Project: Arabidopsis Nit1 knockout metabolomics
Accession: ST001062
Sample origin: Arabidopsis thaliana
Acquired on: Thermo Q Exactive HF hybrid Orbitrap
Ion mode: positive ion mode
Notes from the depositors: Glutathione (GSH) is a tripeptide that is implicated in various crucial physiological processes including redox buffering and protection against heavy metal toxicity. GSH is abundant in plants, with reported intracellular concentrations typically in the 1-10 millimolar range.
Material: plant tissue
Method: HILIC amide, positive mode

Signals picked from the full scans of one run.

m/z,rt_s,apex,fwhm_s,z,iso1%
350.0866,446,2.4e6,2,1,13
145.0497,446,1.8e6,12,-,-
359.0855,446,1.6e6,3,1,18
89.0710,446,1.6e6,1,-,-
553.1803,446,1.4e6,3,1,21
249.0374,446,1.1e6,8,-,-
127.0391,446,1.1e6,12,1,5
85.0285,446,1.0e6,12,-,-
353.1712,446,8.9e5,3,1,24
74.0965,447,3.8e6,5,-,-
198.0975,447,2.3e6,12,1,8
130.0500,447,2.3e6,8,-,-
200.0323,447,1.4e6,3,-,-
184.0583,447,1.1e6,3,-,-
252.0305,448,5.3e6,2,1,8
201.1713,448,3.7e6,2,1,10
337.0897,448,1.3e6,2,-,-
214.0751,448,6.3e6,2,1,7
88.0758,448,5.9e6,4,-,-
274.0125,448,4.1e6,2,-,-
236.0566,448,2.4e6,2,-,-
289.9864,448,1.6e6,2,-,-
397.1658,448,1.0e6,2,-,-
72.0445,448,2.5e6,3,-,-
349.0900,449,9.1e5,3,-,-
553.1802,450,4.8e6,4,1,26
217.0508,450,4.0e6,7,1,6
147.0896,450,3.0e6,2,-,-
537.2062,450,2.8e6,4,1,22
512.0099,450,1.8e6,4,1,14
527.9839,450,1.7e6,2,1,17
314.1449,450,1.7e6,4,-,-
277.1221,450,1.2e6,3,-,-
263.1718,450,1.1e6,3,-,-
128.0820,450,1.0e6,2,-,-
213.1237,450,9.9e5,4,-,-
245.1499,451,1.6e6,2,-,-
474.0539,451,1.5e6,3,1,21
286.1501,451,1.3e6,5,-,-
342.1763,451,1.1e6,3,-,-
